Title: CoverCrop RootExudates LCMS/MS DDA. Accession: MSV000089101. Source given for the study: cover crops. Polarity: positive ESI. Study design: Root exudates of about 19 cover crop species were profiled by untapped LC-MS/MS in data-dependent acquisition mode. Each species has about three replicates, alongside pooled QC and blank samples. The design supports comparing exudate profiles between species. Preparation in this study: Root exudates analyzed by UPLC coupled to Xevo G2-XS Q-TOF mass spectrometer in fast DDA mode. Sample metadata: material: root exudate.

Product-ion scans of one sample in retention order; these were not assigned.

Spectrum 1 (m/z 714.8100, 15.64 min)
pic 99.0762 / 400
pic 166.0951 / 999
pic 173.1278 / 500
pic 175.0896 / 899
pic 330.0850 / 460
pic 351.2566 / 879
pic 395.2496 / 580
pic 401.9488 / 360
pic 441.3288 / 639
pic 443.3153 / 520
pic 447.3070 / 799
pic 461.2979 / 380
pic 462.4236 / 380
pic 554.3672 / 540
pic 643.3546 / 419
pic 648.9322 / 400
pic 649.4207 / 400
pic 672.4133 / 400
pic 678.1924 / 639
pic 697.4646 / 500
pic 713.2425 / 440

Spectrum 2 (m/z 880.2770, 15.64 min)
pic 186.1225 / 510
pic 194.1053 / 446
pic 203.0290 / 425
pic 215.1482 / 999
pic 218.1116 / 701
pic 381.9435 / 489
pic 634.9377 / 510
pic 651.4010 / 510
pic 659.0209 / 404
pic 675.0773 / 425
pic 711.9665 / 383
pic 723.4755 / 446
pic 751.7820 / 383
pic 759.4905 / 659
pic 798.9281 / 446
pic 815.0447 / 404
pic 841.5301 / 425
pic 860.2162 / 404
pic 880.2679 / 489

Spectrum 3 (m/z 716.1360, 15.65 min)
pic 298.0050 / 111
pic 309.1949 / 134
pic 315.1922 / 111
pic 353.2349 / 117
pic 367.8743 / 117
pic 419.2628 / 140
pic 457.7029 / 163
pic 511.2017 / 117
pic 561.9296 / 140
pic 659.5894 / 117
pic 671.5327 / 117
pic 674.2201 / 245
pic 676.3984 / 111
pic 680.0280 / 117
pic 682.1358 / 117
pic 699.5921 / 111
pic 716.1343 / 999

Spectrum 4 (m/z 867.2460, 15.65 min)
pic 132.9887 / 98
pic 143.1055 / 43
pic 203.1544 / 53
pic 261.1112 / 60
pic 264.1848 / 79
pic 281.0903 / 55
pic 517.3317 / 50
pic 583.3925 / 43
pic 659.9330 / 60
pic 741.7350 / 55
pic 742.9289 / 65
pic 750.1861 / 268
pic 784.8466 / 48
pic 808.4796 / 141
pic 821.5112 / 120
pic 867.2439 / 999

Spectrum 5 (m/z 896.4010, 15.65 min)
pic 87.0439 / 586
pic 225.2558 / 391
pic 234.1459 / 889
pic 234.1543 / 999
pic 241.2514 / 434
pic 298.2549 / 499
pic 429.3012 / 738
pic 616.4661 / 521
pic 664.3699 / 391
pic 687.8430 / 651
pic 734.1874 / 499
pic 796.2003 / 738
pic 813.8607 / 434
pic 829.6149 / 391
pic 868.2349 / 803
pic 868.9573 / 434
pic 883.8548 / 564

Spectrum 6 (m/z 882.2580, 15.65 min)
pic 175.1364 / 89
pic 217.9202 / 60
pic 316.8800 / 50
pic 325.9618 / 55
pic 331.1824 / 47
pic 422.9239 / 65
pic 522.3187 / 63
pic 551.7047 / 81
pic 685.4616 / 52
pic 732.0663 / 52
pic 783.5027 / 47
pic 882.2558 / 999

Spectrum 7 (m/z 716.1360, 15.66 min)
pic 288.1212 / 40
pic 395.2484 / 49
pic 425.2715 / 40
pic 477.1394 / 47
pic 580.2275 / 40
pic 590.9474 / 70
pic 593.3824 / 47
pic 604.1816 / 38
pic 652.7000 / 38
pic 660.4130 / 66
pic 677.9321 / 58
pic 697.7379 / 70
pic 698.4071 / 45
pic 716.1437 / 999

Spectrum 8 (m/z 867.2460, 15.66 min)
pic 155.1762 / 42
pic 371.1015 / 32
pic 384.1432 / 31
pic 511.1084 / 31
pic 613.8864 / 42
pic 659.8877 / 41
pic 726.5128 / 59
pic 729.6606 / 176
pic 761.7651 / 36
pic 788.6216 / 39
pic 839.8665 / 34
pic 859.1946 / 68
pic 867.2551 / 999

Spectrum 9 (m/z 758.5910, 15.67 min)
pic 90.9734 / 52
pic 99.0772 / 50
pic 103.0716 / 45
pic 119.0838 / 57
pic 148.0681 / 45
pic 173.1151 / 43
pic 181.0777 / 43
pic 207.0289 / 55
pic 210.1451 / 50
pic 212.0222 / 59
pic 269.1456 / 57
pic 281.0609 / 123
pic 448.2656 / 50
pic 450.0202 / 50
pic 464.0232 / 88
pic 471.8324 / 57
pic 482.7894 / 45
pic 565.2550 / 74
pic 613.5957 / 43
pic 660.3136 / 50
pic 671.6893 / 128
pic 731.1600 / 45
pic 731.5223 / 88
pic 758.5963 / 999

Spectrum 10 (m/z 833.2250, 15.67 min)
pic 112.9603 / 566
pic 283.0638 / 660
pic 284.9834 / 509
pic 356.0792 / 924
pic 429.1083 / 415
pic 430.6725 / 358
pic 469.1447 / 509
pic 489.1115 / 377
pic 609.4097 / 339
pic 671.3530 / 999
pic 741.6418 / 434
pic 752.9764 / 886
pic 753.7185 / 566
pic 806.8291 / 528
pic 815.2328 / 471

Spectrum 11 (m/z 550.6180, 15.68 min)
pic 111.0462 / 198
pic 137.1271 / 198
pic 205.0407 / 253
pic 210.1537 / 922
pic 225.1698 / 198
pic 228.2278 / 198
pic 239.2392 / 351
pic 291.1837 / 220
pic 439.2072 / 362
pic 468.9846 / 209
pic 495.2713 / 999
pic 534.1966 / 209

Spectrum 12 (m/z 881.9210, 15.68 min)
pic 132.9935 / 140
pic 175.0479 / 48
pic 220.1165 / 48
pic 269.0745 / 134
pic 297.1591 / 48
pic 556.1071 / 75
pic 568.9124 / 91
pic 615.4320 / 126
pic 636.2986 / 56
pic 688.7512 / 51
pic 714.4901 / 86
pic 717.3123 / 113
pic 780.8067 / 75
pic 806.0277 / 51
pic 818.9802 / 59
pic 822.5504 / 75
pic 845.4707 / 81
pic 846.8425 / 56
pic 881.9240 / 999

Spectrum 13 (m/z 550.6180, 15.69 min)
pic 95.0899 / 62
pic 100.1069 / 53
pic 128.0677 / 88
pic 170.0927 / 56
pic 171.0030 / 62
pic 210.1631 / 206
pic 213.9975 / 53
pic 215.1360 / 59
pic 297.0998 / 71
pic 313.3308 / 109
pic 339.1272 / 88
pic 359.2284 / 103
pic 395.0018 / 62
pic 495.2450 / 173
pic 495.2672 / 382
pic 533.2394 / 88
pic 534.9730 / 71
pic 550.6229 / 999

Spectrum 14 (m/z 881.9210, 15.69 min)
pic 263.1587 / 36
pic 430.8364 / 34
pic 529.3320 / 34
pic 568.6607 / 43
pic 663.8376 / 58
pic 673.5529 / 31
pic 683.1811 / 65
pic 712.3667 / 36
pic 757.0999 / 32
pic 759.0281 / 145
pic 769.5079 / 34
pic 770.8745 / 31
pic 815.6895 / 36
pic 835.9134 / 53
pic 864.9449 / 36
pic 868.8146 / 46
pic 881.9264 / 999

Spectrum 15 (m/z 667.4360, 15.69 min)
pic 273.6947 / 999
pic 283.2602 / 353
pic 385.3213 / 382
pic 431.0769 / 353
pic 438.8098 / 353
pic 449.3254 / 602
pic 571.0677 / 794
pic 612.6248 / 441
pic 621.4942 / 426
pic 644.4265 / 544

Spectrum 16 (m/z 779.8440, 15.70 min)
pic 107.9664 / 666
pic 115.1248 / 428
pic 141.1692 / 999
pic 214.1396 / 476
pic 243.1584 / 428
pic 293.8729 / 689
pic 402.0302 / 571
pic 415.1975 / 500
pic 467.1580 / 428
pic 475.0787 / 452
pic 522.4290 / 571
pic 540.3584 / 500
pic 552.3890 / 523
pic 567.4722 / 571
pic 604.4616 / 689
pic 607.4078 / 571
pic 677.4239 / 428
pic 754.4763 / 476
pic 757.9805 / 428
pic 777.5595 / 547

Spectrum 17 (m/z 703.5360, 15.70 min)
pic 237.1416 / 192
pic 354.2316 / 182
pic 411.9729 / 192
pic 426.2045 / 173
pic 456.2963 / 173
pic 473.4103 / 192
pic 503.3594 / 182
pic 543.0568 / 221
pic 569.1069 / 173
pic 607.3992 / 999
pic 618.1871 / 211
pic 622.9293 / 250
pic 663.4525 / 958
pic 663.4767 / 884

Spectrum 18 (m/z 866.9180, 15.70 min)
pic 126.0295 / 93
pic 205.1024 / 86
pic 205.1221 / 183
pic 602.3945 / 149
pic 667.4590 / 86
pic 712.5707 / 62
pic 730.8271 / 76
pic 789.4947 / 66
pic 803.6133 / 80
pic 822.5076 / 62
pic 826.5494 / 62
pic 866.9145 / 999

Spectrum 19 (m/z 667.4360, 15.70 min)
pic 226.9643 / 657
pic 322.7178 / 657
pic 375.1440 / 842
pic 409.2533 / 999
pic 525.8298 / 815
pic 529.4296 / 631
pic 535.5492 / 631
pic 622.3530 / 868
pic 629.6044 / 789
pic 633.4295 / 920
pic 654.7212 / 657
pic 663.0873 / 631

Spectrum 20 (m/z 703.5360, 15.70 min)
pic 89.0610 / 172
pic 245.9426 / 164
pic 264.9424 / 164
pic 274.1567 / 221
pic 345.3819 / 180
pic 462.2694 / 156
pic 467.4243 / 197
pic 532.8544 / 172
pic 551.3191 / 147
pic 573.3382 / 180
pic 575.6716 / 262
pic 607.3974 / 999
pic 608.3816 / 156
pic 608.3998 / 147
pic 612.3786 / 205
pic 615.2255 / 287
pic 639.9250 / 205
pic 659.4026 / 172
pic 663.4476 / 705
pic 664.4533 / 164
pic 672.7650 / 197
pic 694.4380 / 229

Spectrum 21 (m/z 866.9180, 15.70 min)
pic 99.0768 / 53
pic 161.1171 / 74
pic 203.0706 / 47
pic 275.0570 / 100
pic 277.2243 / 50
pic 277.9343 / 47
pic 283.2935 / 87
pic 349.2383 / 55
pic 398.0537 / 87
pic 493.9191 / 47
pic 588.5596 / 47
pic 634.4764 / 53
pic 662.9726 / 63
pic 667.7736 / 71
pic 694.5546 / 79
pic 695.4279 / 131
pic 770.5959 / 55
pic 777.3317 / 50
pic 785.9441 / 63
pic 786.6401 / 60
pic 826.1075 / 76
pic 832.8889 / 71
pic 838.5329 / 66
pic 850.2617 / 63
pic 866.9062 / 999

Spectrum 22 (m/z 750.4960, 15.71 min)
pic 301.0822 / 14
pic 323.1361 / 40
pic 346.1197 / 18
pic 394.2261 / 18
pic 409.2946 / 39
pic 425.0269 / 14
pic 467.7804 / 14
pic 523.4741 / 15
pic 664.5129 / 28
pic 670.0195 / 23
pic 704.0253 / 45
pic 750.5026 / 999

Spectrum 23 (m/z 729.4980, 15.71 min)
pic 112.1103 / 223
pic 200.9598 / 235
pic 223.1420 / 247
pic 303.0985 / 294
pic 313.2036 / 212
pic 315.8701 / 329
pic 359.7216 / 235
pic 445.2979 / 376
pic 518.8442 / 235
pic 533.8616 / 600
pic 554.3812 / 329
pic 561.2919 / 259
pic 604.9480 / 247
pic 616.5730 / 353
pic 641.5089 / 576
pic 687.4729 / 999
pic 701.8231 / 353
pic 729.4912 / 976

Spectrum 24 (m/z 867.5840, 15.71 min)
pic 64.9767 / 37
pic 102.0632 / 41
pic 369.3732 / 37
pic 401.6836 / 35
pic 415.1482 / 39
pic 466.5695 / 47
pic 640.3635 / 51
pic 700.3511 / 57
pic 808.9056 / 37
pic 826.1227 / 71
pic 846.5031 / 35
pic 863.2673 / 41
pic 867.5721 / 316
pic 867.5952 / 999

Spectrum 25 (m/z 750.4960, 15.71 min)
pic 180.1281 / 17
pic 247.1597 / 16
pic 327.0820 / 17
pic 414.1704 / 15
pic 422.0124 / 14
pic 423.2559 / 14
pic 444.2978 / 45
pic 449.1234 / 14
pic 457.4713 / 14
pic 486.3303 / 20
pic 494.3715 / 21
pic 522.4040 / 14
pic 560.0338 / 17
pic 589.4850 / 14
pic 592.3694 / 14
pic 611.4720 / 14
pic 632.7946 / 31
pic 663.4415 / 15
pic 663.4630 / 14
pic 678.4433 / 14
pic 701.7093 / 33
pic 704.5770 / 18
pic 709.9807 / 18
pic 745.2654 / 15
pic 746.9214 / 38
pic 750.5041 / 999

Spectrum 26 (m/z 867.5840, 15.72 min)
pic 247.9902 / 45
pic 265.2609 / 60
pic 557.0698 / 45
pic 595.3172 / 80
pic 596.9445 / 62
pic 654.9539 / 43
pic 667.9524 / 52
pic 703.3128 / 39
pic 710.6624 / 45
pic 770.5356 / 41
pic 772.8334 / 45
pic 779.6406 / 43
pic 785.8984 / 39
pic 800.5964 / 45
pic 867.5778 / 999

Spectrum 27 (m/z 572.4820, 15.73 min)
pic 134.0822 / 791
pic 170.9646 / 999
pic 302.1542 / 958
pic 318.1752 / 916
pic 389.2528 / 749
pic 419.3352 / 791
pic 429.1779 / 749
pic 516.2617 / 749
pic 553.3160 / 749

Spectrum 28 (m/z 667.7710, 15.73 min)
pic 378.1346 / 456
pic 385.2989 / 717
pic 544.6069 / 608
pic 556.7126 / 456
pic 557.4531 / 521
pic 578.4332 / 934
pic 580.1058 / 456
pic 606.9958 / 478
pic 616.8544 / 999
pic 620.3698 / 826
pic 622.8822 / 521
pic 627.5684 / 521
pic 666.2645 / 803

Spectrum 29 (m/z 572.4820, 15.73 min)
pic 121.0972 / 999
pic 217.1839 / 791
pic 221.1294 / 749
pic 283.1765 / 791
pic 385.3070 / 749
pic 526.3932 / 833
pic 560.2971 / 749

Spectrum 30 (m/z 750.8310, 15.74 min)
pic 133.0804 / 33
pic 244.1698 / 33
pic 332.9815 / 31
pic 395.9470 / 28
pic 441.3622 / 31
pic 480.9553 / 28
pic 505.3468 / 31
pic 506.0354 / 31
pic 522.4196 / 28
pic 523.4072 / 52
pic 579.3624 / 45
pic 580.5400 / 52
pic 586.4659 / 50
pic 607.3860 / 73
pic 625.3927 / 28
pic 645.9565 / 31
pic 671.4314 / 31
pic 704.4448 / 31
pic 738.5930 / 31
pic 750.8380 / 999

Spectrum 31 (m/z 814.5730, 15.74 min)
pic 183.2066 / 32
pic 261.1832 / 29
pic 290.2075 / 107
pic 302.0059 / 46
pic 309.1909 / 37
pic 378.8827 / 32
pic 427.3003 / 31
pic 451.0668 / 28
pic 552.8911 / 32
pic 563.1706 / 31
pic 640.7919 / 28
pic 704.2139 / 28
pic 747.3361 / 29
pic 769.5703 / 29
pic 792.1858 / 28
pic 799.0216 / 31
pic 814.5738 / 999

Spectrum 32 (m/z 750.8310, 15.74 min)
pic 244.1620 / 49
pic 271.1117 / 30
pic 325.3121 / 32
pic 366.2375 / 114
pic 389.1284 / 34
pic 413.2395 / 34
pic 473.0320 / 34
pic 491.7585 / 35
pic 512.3085 / 34
pic 514.4587 / 44
pic 520.3141 / 39
pic 523.4130 / 35
pic 598.0283 / 30
pic 622.9806 / 34
pic 664.4534 / 67
pic 679.4526 / 30
pic 715.5524 / 30
pic 729.2394 / 111
pic 737.2463 / 40
pic 750.8401 / 999

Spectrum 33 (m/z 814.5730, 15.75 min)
pic 186.1236 / 24
pic 299.7265 / 35
pic 310.2006 / 22
pic 323.1840 / 30
pic 347.2337 / 22
pic 387.2122 / 27
pic 433.2767 / 27
pic 540.4004 / 27
pic 564.4511 / 24
pic 583.0940 / 46
pic 638.9514 / 24
pic 705.5184 / 27
pic 709.4538 / 71
pic 723.4922 / 51
pic 732.9763 / 27
pic 746.2024 / 30
pic 764.4354 / 24
pic 814.5640 / 999

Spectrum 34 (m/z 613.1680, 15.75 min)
pic 131.0323 / 45
pic 147.0690 / 157
pic 147.0757 / 54
pic 177.1163 / 49
pic 208.0367 / 60
pic 223.0948 / 136
pic 224.0854 / 42
pic 266.9883 / 47
pic 268.0041 / 63
pic 269.0023 / 258
pic 281.0499 / 159
pic 282.0605 / 175
pic 283.0480 / 85
pic 284.0402 / 47
pic 284.0498 / 45
pic 301.3141 / 74
pic 355.0613 / 71
pic 355.0750 / 173
pic 356.0556 / 78
pic 356.0786 / 447
pic 357.0705 / 888
pic 357.0828 / 320
pic 358.0563 / 93
pic 358.0779 / 999
pic 415.2595 / 168
pic 417.0403 / 141
pic 418.0317 / 47
pic 452.1099 / 56
pic 490.0495 / 45
pic 491.0581 / 139
pic 491.8041 / 56
pic 492.0515 / 94
pic 528.3008 / 87
pic 572.5029 / 56
pic 580.1240 / 65
pic 581.1396 / 47

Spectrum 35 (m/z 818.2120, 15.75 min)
pic 219.0528 / 333
pic 233.1719 / 291
pic 321.2093 / 291
pic 337.1215 / 250
pic 337.3907 / 361
pic 366.2611 / 305
pic 409.6804 / 277
pic 454.2983 / 347
pic 462.0946 / 277
pic 490.3192 / 333
pic 520.3770 / 513
pic 525.2792 / 250
pic 548.3717 / 291
pic 563.0819 / 264
pic 589.4106 / 277
pic 621.1730 / 361
pic 632.4734 / 250
pic 633.4606 / 999
pic 633.4844 / 430
pic 661.5074 / 319
pic 689.4820 / 264
pic 734.5793 / 277
pic 755.5361 / 264
pic 756.6103 / 264
pic 770.5270 / 333
pic 774.2659 / 264
pic 777.3925 / 402
pic 785.5245 / 277
pic 806.2545 / 264

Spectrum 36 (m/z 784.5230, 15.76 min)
pic 235.1642 / 37
pic 463.2964 / 45
pic 487.3177 / 85
pic 513.0034 / 47
pic 547.3278 / 39
pic 589.3384 / 49
pic 594.9731 / 63
pic 623.4157 / 41
pic 624.1552 / 37
pic 702.9583 / 37
pic 708.6368 / 89
pic 716.1372 / 41
pic 735.5132 / 53
pic 742.9949 / 43
pic 778.9628 / 41
pic 784.5267 / 999

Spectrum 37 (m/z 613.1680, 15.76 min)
pic 133.0874 / 60
pic 147.0678 / 49
pic 167.0327 / 47
pic 221.0853 / 103
pic 221.0999 / 57
pic 222.0777 / 74
pic 222.0903 / 117
pic 223.0784 / 203
pic 224.0834 / 199
pic 237.1136 / 78
pic 267.0065 / 103
pic 267.9972 / 125
pic 268.9877 / 50
pic 269.0007 / 235
pic 281.0597 / 252
pic 282.0415 / 82
pic 282.0586 / 92
pic 283.0443 / 144
pic 285.0512 / 94
pic 344.0309 / 109
pic 355.0766 / 842
pic 356.0732 / 512
pic 357.0706 / 999
pic 358.0675 / 696
pic 359.0611 / 308
pic 359.0789 / 61
pic 371.1048 / 105
pic 373.0916 / 86
pic 380.2598 / 51
pic 415.2724 / 90
pic 417.0486 / 62
pic 428.4721 / 96
pic 488.9509 / 92
pic 492.0555 / 68
pic 493.0689 / 53
pic 591.3821 / 51

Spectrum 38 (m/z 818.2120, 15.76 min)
pic 85.1030 / 20
pic 281.0390 / 21
pic 281.0516 / 18
pic 349.2273 / 20
pic 349.2497 / 18
pic 355.0664 / 21
pic 359.1894 / 19
pic 365.1506 / 26
pic 398.0420 / 28
pic 449.2464 / 18
pic 521.3370 / 19
pic 533.3905 / 20
pic 561.8410 / 35
pic 617.4211 / 21
pic 617.4449 / 25
pic 661.4680 / 31
pic 661.4876 / 23
pic 670.9308 / 20
pic 692.6994 / 20
pic 713.4313 / 20
pic 717.4737 / 20
pic 738.3258 / 56
pic 741.5929 / 44
pic 755.5587 / 21
pic 775.6068 / 23
pic 776.9533 / 18
pic 778.4404 / 18
pic 800.4652 / 21
pic 803.0076 / 28
pic 814.6108 / 78
pic 818.2189 / 999

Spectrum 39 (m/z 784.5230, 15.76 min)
pic 124.0903 / 31
pic 175.1047 / 42
pic 291.2340 / 69
pic 411.3292 / 30
pic 443.1699 / 28
pic 546.8628 / 47
pic 658.5410 / 31
pic 668.7838 / 41
pic 710.7700 / 35
pic 717.8884 / 38
pic 727.5911 / 31
pic 732.6266 / 31
pic 754.5017 / 30
pic 768.7731 / 46
pic 784.5284 / 999

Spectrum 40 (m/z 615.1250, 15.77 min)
pic 89.0603 / 266
pic 147.0705 / 256
pic 177.1183 / 364
pic 221.0828 / 177
pic 223.0733 / 266
pic 223.0918 / 335
pic 273.1389 / 177
pic 283.1811 / 315
pic 284.0579 / 197
pic 286.0545 / 197
pic 309.0365 / 197
pic 331.2088 / 433
pic 340.4187 / 217
pic 341.1042 / 236
pic 343.0473 / 610
pic 356.0843 / 197
pic 357.0721 / 709
pic 358.0758 / 600
pic 359.0656 / 999
pic 359.0812 / 905
pic 360.0697 / 906
pic 366.2084 / 345
pic 379.2386 / 207
pic 395.2479 / 325
pic 402.9791 / 207
pic 418.0205 / 187
pic 419.0212 / 325
pic 531.3349 / 187
